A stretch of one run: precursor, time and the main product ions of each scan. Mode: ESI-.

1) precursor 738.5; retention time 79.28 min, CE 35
# m/e	rel_int
279.2	100
280.1	14
476.2	16

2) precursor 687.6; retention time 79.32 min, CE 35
# m/e	rel_int
641.5	100
642.6	17

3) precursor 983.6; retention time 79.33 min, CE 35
# m/e	rel_int
657.1	4
659.0	4
935.1	4
937.0	100

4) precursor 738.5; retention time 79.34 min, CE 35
# m/e	rel_int
279.1	100
280.3	14
476.2	10

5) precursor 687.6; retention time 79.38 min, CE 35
# m/e	rel_int
641.5	100
642.5	17

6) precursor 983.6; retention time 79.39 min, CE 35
# m/e	rel_int
937.1	100

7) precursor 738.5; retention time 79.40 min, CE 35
# m/e	rel_int
279.2	100
280.3	13
458.3	4
476.2	13

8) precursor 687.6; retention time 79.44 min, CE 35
# m/e	rel_int
641.5	100
642.6	18

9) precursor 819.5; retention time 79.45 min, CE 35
# m/e	rel_int
277.2	100
278.3	8
512.9	21
749.2	5
772.9	67
774.1	10

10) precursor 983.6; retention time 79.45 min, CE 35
# m/e	rel_int
657.2	3
658.9	5
935.2	3
937.0	100

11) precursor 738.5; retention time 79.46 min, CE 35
# m/e	rel_int
279.1	100
280.2	13
476.3	17
477.3	5

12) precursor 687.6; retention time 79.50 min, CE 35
# m/e	rel_int
641.6	100
642.6	18

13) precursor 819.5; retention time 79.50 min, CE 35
# m/e	rel_int
277.1	100
278.3	7
512.9	21
749.1	3
772.4	9
773.0	67
774.2	10

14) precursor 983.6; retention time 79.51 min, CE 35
# m/e	rel_int
657.0	6
659.0	6
935.1	4
936.4	8
937.1	100
938.0	3

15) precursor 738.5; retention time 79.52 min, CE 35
# m/e	rel_int
279.3	100
280.2	15
476.3	14
477.4	9

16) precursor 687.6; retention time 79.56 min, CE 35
# m/e	rel_int
641.5	100
642.6	19

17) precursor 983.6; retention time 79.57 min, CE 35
# m/e	rel_int
659.1	4
937.1	100

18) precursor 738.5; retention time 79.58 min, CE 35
# m/e	rel_int
279.1	100
280.2	18
476.1	14
477.1	3

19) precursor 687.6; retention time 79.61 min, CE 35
# m/e	rel_int
641.5	100
642.6	20

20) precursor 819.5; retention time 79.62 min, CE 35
# m/e	rel_int
277.2	100
278.3	7
512.9	27
513.9	5
772.4	10
773.0	72
774.1	8

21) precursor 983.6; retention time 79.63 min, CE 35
# m/e	rel_int
659.1	3
937.1	100
938.2	3

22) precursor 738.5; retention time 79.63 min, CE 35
# m/e	rel_int
279.2	100
280.2	22
458.4	4
476.2	21
477.4	3
602.3	5

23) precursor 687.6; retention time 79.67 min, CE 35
# m/e	rel_int
641.5	100
642.7	18

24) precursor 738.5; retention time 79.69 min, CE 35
# m/e	rel_int
279.2	100
280.3	11
476.1	7

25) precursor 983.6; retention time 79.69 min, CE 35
# m/e	rel_int
657.1	5
659.3	4
936.5	17
937.1	100
938.1	3

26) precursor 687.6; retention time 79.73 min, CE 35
# m/e	rel_int
641.5	100
642.6	18

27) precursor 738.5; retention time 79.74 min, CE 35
# m/e	rel_int
279.3	100
280.2	12
476.2	16
477.3	4
669.0	3

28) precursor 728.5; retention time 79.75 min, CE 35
# m/e	rel_int
267.2	100
268.2	11
281.2	45
282.2	6
478.2	16
523.4	7
668.1	7
709.5	6
710.3	21
726.3	7

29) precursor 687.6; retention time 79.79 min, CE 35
# m/e	rel_int
641.5	100
642.6	19

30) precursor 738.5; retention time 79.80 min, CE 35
# m/e	rel_int
279.2	100
280.3	21
476.2	17

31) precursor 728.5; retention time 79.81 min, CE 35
# m/e	rel_int
267.2	100
268.2	12
281.2	54
282.4	8
478.3	16
523.4	6
659.3	6
668.0	8
682.7	8
709.9	38

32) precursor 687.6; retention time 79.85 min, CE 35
# m/e	rel_int
641.5	100
642.5	18

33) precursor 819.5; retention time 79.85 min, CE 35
# m/e	rel_int
277.1	100
278.1	7
494.9	3
512.9	17
750.2	5
772.1	5
772.9	57
774.0	10

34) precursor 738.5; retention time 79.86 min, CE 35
# m/e	rel_int
279.2	100
280.3	12
476.2	18

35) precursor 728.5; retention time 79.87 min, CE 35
# m/e	rel_int
267.2	100
268.2	10
281.3	51
282.3	10
295.4	8
478.2	21
523.1	7
579.3	4
668.2	10
710.0	23

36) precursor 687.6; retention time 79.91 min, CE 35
# m/e	rel_int
641.5	100
642.6	20

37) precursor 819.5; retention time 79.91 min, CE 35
# m/e	rel_int
277.1	100
278.2	9
513.1	22
748.9	4
751.2	5
773.0	75
774.1	15

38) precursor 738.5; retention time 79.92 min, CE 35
# m/e	rel_int
279.3	100
280.3	18
476.2	15

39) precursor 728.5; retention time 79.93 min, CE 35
# m/e	rel_int
253.3	4
267.2	100
268.2	13
281.2	47
282.3	5
295.3	8
478.3	13
659.2	8
668.2	5
710.0	15

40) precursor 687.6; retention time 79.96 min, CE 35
# m/e	rel_int
641.5	100
642.6	17

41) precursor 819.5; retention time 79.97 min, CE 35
# m/e	rel_int
277.1	100
278.2	10
513.0	32
514.2	6
748.9	7
750.3	7
751.3	8
772.9	78
774.0	12
776.1	5

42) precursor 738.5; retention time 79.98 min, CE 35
# m/e	rel_int
279.1	100
280.2	15
476.2	17

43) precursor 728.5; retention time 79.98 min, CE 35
# m/e	rel_int
267.2	100
268.2	18
281.2	46
282.4	7
295.2	6
478.3	17
659.2	9
668.1	12
710.1	21
711.2	4

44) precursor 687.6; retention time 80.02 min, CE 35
# m/e	rel_int
641.6	100
642.6	16

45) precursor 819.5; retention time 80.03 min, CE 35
# m/e	rel_int
277.3	100
278.2	8
513.0	20
514.1	4
749.2	6
750.1	15
751.3	8
771.5	3
773.0	93
774.2	14

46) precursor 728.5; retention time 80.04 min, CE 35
# m/e	rel_int
267.2	100
268.2	11
281.3	42
282.4	6
464.3	8
478.3	14
659.2	5
668.4	5
709.6	11
710.3	8

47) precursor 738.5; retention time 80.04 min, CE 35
# m/e	rel_int
279.2	100
280.2	12
476.1	15

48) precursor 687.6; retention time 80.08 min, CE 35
# m/e	rel_int
407.4	3
497.0	9
551.8	3
641.4	100
642.6	29
665.4	4
668.8	7
670.0	3
672.4	3
687.6	7

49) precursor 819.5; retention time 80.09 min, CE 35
# m/e	rel_int
277.1	100
489.2	17
512.9	30
639.1	21
714.8	38
733.1	18
734.6	29
772.5	68
773.7	45
800.7	28

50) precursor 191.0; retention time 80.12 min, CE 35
# m/e	rel_int
111.0	100
112.1	3
145.9	7
146.9	32
172.9	29

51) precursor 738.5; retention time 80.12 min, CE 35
# m/e	rel_int
279.2	100
647.5	16
690.3	17
692.8	21
695.6	31
707.1	13
709.3	13
713.3	13
715.1	24
720.6	12

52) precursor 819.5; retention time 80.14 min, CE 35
# m/e	rel_int
277.2	72
727.5	19
744.8	19
771.4	30
772.4	87
773.4	100
779.6	18
788.0	31
796.3	26
800.3	61

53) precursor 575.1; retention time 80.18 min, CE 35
# m/e	rel_int
500.2	7
501.2	11
502.1	6
519.0	7
520.0	4
529.0	22
530.1	37
531.0	100
532.0	25

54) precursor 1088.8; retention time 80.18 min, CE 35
# m/e	rel_int
712.0	5
712.7	4
758.3	40
759.3	5
776.1	4
1040.5	8
1041.7	11
1042.5	100
1043.5	20

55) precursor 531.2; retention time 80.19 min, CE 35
# m/e	rel_int
457.0	23
475.0	14
486.9	13
499.1	19
500.1	48
501.0	100
502.1	35
518.0	15
519.0	54
519.9	18

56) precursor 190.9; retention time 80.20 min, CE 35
# m/e	rel_int
145.9	18
146.9	100
147.9	6

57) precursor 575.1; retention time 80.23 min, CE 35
# m/e	rel_int
457.2	3
500.1	7
501.0	11
502.0	5
518.9	9
528.9	22
530.0	46
530.9	100
531.9	33
545.3	4

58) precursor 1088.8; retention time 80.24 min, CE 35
# m/e	rel_int
712.5	10
756.3	5
758.3	46
759.2	6
776.1	5
1040.4	13
1041.7	18
1042.4	100
1043.4	36
1063.6	5

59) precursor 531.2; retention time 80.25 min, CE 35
# m/e	rel_int
457.0	27
475.0	13
486.1	19
499.1	15
500.2	57
501.0	100
502.0	25
518.0	18
518.9	49
519.9	21

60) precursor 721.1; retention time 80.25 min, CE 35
# m/e	rel_int
573.1	17
574.9	25
575.9	11
646.0	24
646.9	50
648.0	20
674.7	50
675.9	100
676.9	90
677.7	18

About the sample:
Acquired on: Thermo Scientific LTQ FT
